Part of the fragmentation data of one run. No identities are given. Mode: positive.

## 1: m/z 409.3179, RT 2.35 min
407.188	84%;
407.140	74%;
394.164	58%;
392.156	64%;
375.102	88%;
367.030	62%;
365.150	48%;
349.102	70%;
342.111	82%;
332.133	98%;
329.177	96%;
325.854	54%;
317.978	74%;
305.151	98%;
304.093	70%;
271.068	80%;
232.019	74%;
229.128	60%;
214.117	84%;
213.073	76%;
199.097	72%;
196.047	74%;
187.105	78%;
163.037	74%;
155.080	82%;
151.033	100%;
120.080	66%;
99.043	68%

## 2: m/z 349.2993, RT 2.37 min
347.253	62%;
315.139	75%;
313.160	65%;
313.107	40%;
313.069	51%;
307.039	49%;
295.121	52%;
290.151	40%;
283.128	46%;
254.993	75%;
253.087	63%;
242.185	63%;
238.960	55%;
231.151	100%;
218.187	55%;
211.077	72%;
211.036	49%;
207.066	71%;
204.853	58%;
202.075	57%;
196.003	46%;
195.098	58%;
186.081	55%;
185.080	72%;
179.069	66%;
122.077	63%;
116.067	42%;
111.008	74%

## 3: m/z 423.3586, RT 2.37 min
421.832	67%;
421.767	72%;
421.268	66%;
421.064	70%;
405.848	70%;
405.255	54%;
404.870	82%;
395.690	70%;
389.053	54%;
357.212	84%;
351.094	100%;
330.077	72%;
325.031	84%;
295.204	85%;
292.080	92%;
291.084	66%;
274.074	93%;
273.969	66%;
251.122	75%;
237.001	59%;
232.969	56%;
226.069	72%;
203.029	87%;
201.125	67%;
199.062	54%;
163.076	72%;
139.038	72%;
122.079	79%

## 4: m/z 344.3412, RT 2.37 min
342.335	32%;
330.174	39%;
328.185	45%;
327.200	100%;
326.310	36%;
325.087	56%;
305.239	35%;
297.035	32%;
291.094	42%;
290.084	52%;
284.109	43%;
279.071	46%;
247.127	63%;
225.086	47%;
222.086	36%;
216.105	35%;
215.102	47%;
214.141	42%;
211.057	44%;
193.061	33%;
177.125	32%;
175.103	38%;
139.035	43%;
133.082	78%;
123.059	46%;
123.043	38%;
91.053	46%;
83.980	41%

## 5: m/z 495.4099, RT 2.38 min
493.223	80%;
493.169	85%;
443.120	76%;
435.069	64%;
423.231	75%;
404.202	84%;
400.956	80%;
365.153	64%;
340.236	96%;
339.096	100%;
324.017	62%;
317.110	69%;
315.100	67%;
311.293	69%;
283.091	91%;
267.168	80%;
251.123	64%;
239.086	93%;
233.081	84%;
230.074	82%;
185.086	62%;
181.045	87%;
173.063	100%;
152.028	76%;
133.027	78%;
130.067	64%;
123.842	62%;
123.044	93%

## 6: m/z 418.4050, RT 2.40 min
402.096	20%;
401.237	100%;
400.267	16%;
400.108	19%;
384.923	21%;
355.199	18%;
354.993	23%;
348.125	24%;
343.164	16%;
343.072	22%;
331.025	18%;
327.054	18%;
325.035	15%;
320.110	28%;
307.112	17%;
303.167	23%;
299.217	18%;
298.013	16%;
293.077	17%;
282.077	16%;
251.150	16%;
241.152	18%;
240.099	16%;
226.126	18%;
167.069	17%;
151.112	32%;
107.061	19%;
102.054	18%

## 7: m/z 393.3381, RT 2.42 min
391.208	53%;
391.134	75%;
367.023	47%;
359.208	58%;
344.851	61%;
342.199	46%;
335.194	62%;
335.030	46%;
330.176	54%;
329.148	57%;
309.058	45%;
291.084	54%;
262.112	49%;
254.088	52%;
243.003	44%;
237.148	62%;
235.955	51%;
228.126	48%;
212.893	51%;
209.081	80%;
206.088	47%;
196.100	100%;
188.144	44%;
167.064	47%;
151.038	54%;
142.074	53%;
139.968	45%;
109.090	51%

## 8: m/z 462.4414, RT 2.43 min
460.750	66%;
460.247	49%;
460.118	51%;
446.257	43%;
445.266	100%;
420.880	42%;
413.108	53%;
405.676	46%;
404.130	45%;
401.108	43%;
383.095	49%;
357.047	47%;
356.231	59%;
350.989	47%;
337.855	57%;
335.139	48%;
323.230	57%;
313.069	46%;
311.160	47%;
285.019	52%;
281.134	58%;
279.151	47%;
279.128	48%;
271.101	46%;
213.039	46%;
207.061	43%;
205.041	43%;
131.049	54%

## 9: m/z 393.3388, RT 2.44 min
391.144	61%;
390.947	70%;
383.843	78%;
375.133	62%;
357.825	57%;
355.090	57%;
335.106	77%;
332.111	58%;
329.173	58%;
313.174	55%;
305.100	57%;
301.068	57%;
281.096	81%;
279.051	55%;
276.054	57%;
263.079	82%;
223.102	95%;
222.941	65%;
214.161	58%;
213.152	68%;
209.077	96%;
195.096	64%;
182.082	100%;
169.034	65%;
167.066	57%;
156.076	65%;
150.987	66%;
149.018	61%

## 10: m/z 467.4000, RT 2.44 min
431.875	63%;
378.099	74%;
375.075	79%;
353.259	57%;
315.177	60%;
295.059	67%;
283.108	100%;
280.132	56%;
279.119	57%;
268.125	57%;
267.122	59%;
265.097	56%;
261.098	61%;
256.992	89%;
251.131	54%;
243.136	57%;
243.086	64%;
241.133	63%;
235.087	63%;
227.087	54%;
225.112	73%;
225.047	59%;
216.052	56%;
211.100	69%;
209.067	66%;
201.958	79%;
181.082	57%;
147.980	61%

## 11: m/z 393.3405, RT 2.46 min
385.235	57%;
377.074	38%;
374.231	53%;
374.127	89%;
364.757	40%;
354.000	49%;
353.049	40%;
343.093	46%;
342.106	42%;
341.191	37%;
341.047	61%;
339.161	57%;
309.242	43%;
300.167	39%;
291.094	49%;
285.103	47%;
229.115	42%;
220.024	53%;
209.083	100%;
195.109	51%;
193.080	50%;
182.063	45%;
178.058	54%;
172.087	38%;
154.049	49%;
150.023	35%;
145.073	45%;
123.041	41%

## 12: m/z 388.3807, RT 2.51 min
371.227	100%;
370.197	15%;
368.067	16%;
360.756	14%;
353.098	15%;
332.249	17%;
327.090	13%;
306.213	11%;
304.259	17%;
283.171	15%;
278.071	11%;
266.101	15%;
247.108	12%;
225.151	13%;
225.079	12%;
221.132	16%;
220.979	13%;
215.976	12%;
207.147	16%;
201.122	13%;
198.964	13%;
178.925	14%;
177.110	34%;
151.107	15%;
137.099	12%;
135.133	12%;
133.087	17%;
123.079	16%

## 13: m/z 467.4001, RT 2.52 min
465.250	68%;
465.189	56%;
452.844	61%;
450.159	53%;
441.249	51%;
436.094	49%;
421.162	61%;
406.032	51%;
394.681	61%;
357.829	62%;
351.194	70%;
338.850	78%;
331.118	51%;
300.160	68%;
300.026	62%;
294.117	58%;
287.153	48%;
283.150	100%;
282.034	64%;
243.077	62%;
236.869	49%;
231.080	51%;
213.105	70%;
206.057	55%;
184.069	49%;
181.045	52%;
165.015	58%;
114.953	57%

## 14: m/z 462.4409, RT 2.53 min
445.266	88%;
445.196	19%;
386.099	19%;
357.216	21%;
327.093	29%;
293.124	20%;
291.108	24%;
283.158	21%;
282.110	21%;
281.062	20%;
277.133	20%;
266.144	23%;
265.141	100%;
251.090	20%;
247.125	18%;
239.067	20%;
235.160	24%;
222.068	29%;
211.129	23%;
189.114	20%;
183.099	18%;
163.055	23%;
159.083	22%;
158.068	19%;
137.020	20%;
111.042	19%;
105.067	23%;
88.888	20%

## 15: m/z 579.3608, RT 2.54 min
576.251	51%;
564.277	53%;
543.955	56%;
438.066	59%;
425.936	51%;
418.906	54%;
417.163	69%;
415.139	75%;
362.761	52%;
348.897	56%;
317.087	56%;
299.065	59%;
295.134	52%;
290.039	67%;
287.146	63%;
283.161	53%;
265.142	64%;
250.041	77%;
247.089	48%;
247.059	100%;
229.055	54%;
225.017	70%;
177.051	49%;
175.034	69%;
145.080	54%;
135.043	51%;
134.004	51%;
119.081	53%

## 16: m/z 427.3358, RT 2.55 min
425.273	25%;
425.141	34%;
412.229	38%;
411.222	64%;
384.107	34%;
367.064	33%;
348.146	35%;
348.039	26%;
316.089	35%;
309.144	27%;
299.068	32%;
294.116	25%;
266.147	27%;
265.141	100%;
263.127	27%;
255.088	44%;
241.052	37%;
208.917	38%;
193.085	30%;
189.081	25%;
184.134	28%;
184.076	32%;
178.066	31%;
160.078	27%;
155.102	32%;
148.084	44%;
136.048	31%;
97.065	30%

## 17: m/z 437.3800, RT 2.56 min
433.691	87%;
427.136	81%;
416.503	81%;
395.302	69%;
393.081	85%;
385.825	83%;
385.090	78%;
384.942	87%;
375.105	85%;
365.202	78%;
356.392	93%;
353.131	70%;
310.296	98%;
301.071	94%;
300.136	100%;
297.288	74%;
252.136	93%;
231.065	85%;
210.077	76%;
198.066	69%;
195.062	72%;
191.072	83%;
185.142	69%;
183.115	78%;
173.125	74%;
171.926	72%;
163.060	76%;
139.033	87%

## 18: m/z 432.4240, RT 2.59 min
428.848	12%;
423.475	17%;
417.256	34%;
416.258	39%;
415.253	100%;
396.196	12%;
386.173	15%;
371.219	12%;
360.192	10%;
358.190	13%;
355.284	11%;
334.217	12%;
309.189	14%;
303.080	11%;
279.113	15%;
248.828	12%;
235.056	11%;
224.086	11%;
221.144	16%;
221.040	11%;
196.077	10%;
193.094	12%;
191.089	11%;
183.112	10%;
177.115	12%;
151.043	14%;
123.043	11%;
109.025	11%

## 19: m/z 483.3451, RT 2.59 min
463.193	70%;
456.432	61%;
451.176	61%;
434.180	92%;
423.209	64%;
351.121	65%;
334.188	80%;
329.064	64%;
325.899	91%;
317.108	59%;
316.116	76%;
315.116	100%;
309.101	59%;
299.119	68%;
267.186	71%;
267.161	76%;
265.919	71%;
258.100	62%;
252.077	88%;
247.083	71%;
233.084	68%;
222.083	67%;
197.839	83%;
191.080	65%;
181.066	62%;
161.059	71%;
130.908	65%;
119.042	59%

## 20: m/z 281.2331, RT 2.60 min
279.077	77%;
278.957	55%;
278.110	63%;
268.056	53%;
266.140	70%;
265.249	47%;
265.141	100%;
250.069	68%;
248.207	55%;
247.167	49%;
247.129	53%;
247.029	67%;
242.221	53%;
239.094	82%;
233.123	64%;
229.118	53%;
225.109	56%;
220.089	63%;
219.016	64%;
205.126	53%;
201.003	60%;
175.044	48%;
149.056	53%;
141.124	56%;
138.096	59%;
138.056	45%;
126.952	58%;
119.081	66%

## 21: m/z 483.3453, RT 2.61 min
480.950	33%;
476.457	29%;
463.170	29%;
442.792	33%;
433.156	27%;
416.397	32%;
398.250	32%;
326.129	28%;
318.108	28%;
315.119	90%;
307.014	28%;
300.122	26%;
267.155	26%;
265.083	27%;
223.068	26%;
222.074	36%;
211.079	30%;
177.059	26%;
171.112	31%;
167.073	26%;
160.885	29%;
150.100	33%;
148.050	31%;
147.825	35%;
147.059	29%;
144.962	26%;
137.056	100%;
107.046	26%

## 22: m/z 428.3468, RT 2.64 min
425.779	37%;
425.217	32%;
411.214	36%;
390.918	33%;
387.029	36%;
386.098	32%;
367.098	33%;
348.083	36%;
337.071	30%;
335.094	32%;
325.113	49%;
286.138	41%;
284.145	34%;
239.094	44%;
234.041	48%;
225.049	41%;
209.124	43%;
193.085	39%;
184.076	100%;
159.115	30%;
135.079	47%;
133.082	32%;
130.087	33%;
129.109	40%;
124.975	48%;
113.106	36%;
104.109	44%;
91.996	44%

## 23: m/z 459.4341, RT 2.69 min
457.146	66%;
439.211	45%;
426.169	36%;
415.259	70%;
403.237	46%;
401.181	42%;
400.139	39%;
392.067	42%;
379.290	38%;
360.157	41%;
353.220	40%;
328.104	45%;
327.179	36%;
320.070	39%;
297.112	34%;
287.158	36%;
239.155	52%;
223.145	59%;
221.135	46%;
219.118	35%;
187.080	52%;
178.118	41%;
177.113	100%;
152.046	38%;
151.038	65%;
149.061	34%;
133.087	88%;
122.069	35%

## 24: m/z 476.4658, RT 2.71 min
460.282	19%;
459.276	100%;
457.266	8%;
456.185	8%;
455.141	7%;
430.394	8%;
418.457	7%;
415.259	8%;
391.110	7%;
371.229	14%;
349.134	9%;
337.948	11%;
332.669	8%;
311.102	7%;
300.152	7%;
292.136	9%;
279.130	8%;
265.164	8%;
246.029	8%;
221.136	15%;
192.083	7%;
180.958	10%;
179.082	7%;
177.110	17%;
147.064	8%;
133.085	18%;
117.124	7%;
90.120	8%

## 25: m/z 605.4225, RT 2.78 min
602.267	62%;
588.318	86%;
587.331	100%;
571.612	74%;
545.300	54%;
544.304	63%;
543.299	74%;
531.368	63%;
519.137	57%;
454.122	56%;
423.205	54%;
421.087	67%;
369.033	54%;
326.129	57%;
317.059	70%;
309.179	83%;
307.059	58%;
279.126	67%;
261.129	52%;
255.075	56%;
219.095	59%;
199.095	58%;
197.076	79%;
191.089	58%;
164.034	64%;
133.091	77%;
130.089	57%;
121.071	62%

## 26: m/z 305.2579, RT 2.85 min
303.253	39%;
287.048	39%;
285.276	51%;
283.137	49%;
275.931	50%;
270.226	59%;
270.138	38%;
261.081	54%;
258.084	57%;
250.148	71%;
243.127	51%;
239.122	49%;
230.110	54%;
227.156	39%;
218.118	56%;
217.118	51%;
210.046	40%;
208.103	100%;
196.100	49%;
195.117	51%;
181.052	51%;
170.990	39%;
161.142	52%;
161.092	46%;
155.065	59%;
152.126	45%;
147.112	41%;
99.043	41%

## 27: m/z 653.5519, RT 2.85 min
644.805	100%;
594.195	59%;
563.200	66%;
561.346	58%;
556.693	65%;
540.271	63%;
500.071	72%;
429.079	62%;
390.128	72%;
389.131	66%;
379.174	58%;
353.199	70%;
319.067	61%;
316.340	79%;
313.131	59%;
297.014	65%;
295.151	70%;
287.125	58%;
279.127	69%;
271.097	68%;
228.074	61%;
220.174	61%;
205.063	83%;
189.122	90%;
161.059	53%;
156.073	61%;
133.084	61%;
129.034	56%

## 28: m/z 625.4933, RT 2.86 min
623.336	100%;
623.289	61%;
623.236	49%;
612.218	34%;
581.200	27%;
496.690	26%;
462.326	28%;
451.198	39%;
429.149	26%;
395.131	30%;
384.220	26%;
367.189	29%;
345.130	26%;
343.108	32%;
337.170	32%;
323.136	27%;
313.131	34%;
281.192	36%;
268.157	35%;
267.151	32%;
261.104	26%;
189.051	30%;
181.042	34%;
149.098	29%;
136.073	26%;
125.058	33%;
112.116	32%;
110.067	26%

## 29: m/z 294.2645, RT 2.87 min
292.119	65%;
279.136	100%;
255.053	31%;
250.138	31%;
241.138	66%;
239.168	48%;
237.087	47%;
233.135	32%;
219.120	40%;
211.075	29%;
209.124	30%;
197.107	37%;
195.081	30%;
188.889	29%;
188.103	69%;
185.110	36%;
175.094	66%;
166.090	31%;
160.133	38%;
153.077	36%;
146.098	34%;
146.071	34%;
140.916	31%;
136.982	32%;
133.085	58%;
122.066	42%;
110.063	35%;
97.027	32%

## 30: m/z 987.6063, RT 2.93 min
985.002	18%;
963.902	14%;
932.253	15%;
781.451	14%;
747.247	13%;
575.229	10%;
574.113	10%;
561.171	11%;
535.131	11%;
534.174	11%;
519.187	10%;
519.155	10%;
508.152	15%;
507.155	21%;
506.136	19%;
505.192	11%;
505.131	100%;
504.356	11%;
421.185	12%;
407.271	10%;
371.077	11%;
367.193	13%;
314.061	13%;
313.099	11%;
301.112	11%;
267.108	11%;
195.067	12%;
181.039	15%

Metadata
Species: Homo sapiens
Instrument: maXis
Sample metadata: material: skin swab; extract: ethanol-water (1:1); clinical group: healthy; method: electrospray ionization (positive), C18 reverse phase, maXis Impact
Project: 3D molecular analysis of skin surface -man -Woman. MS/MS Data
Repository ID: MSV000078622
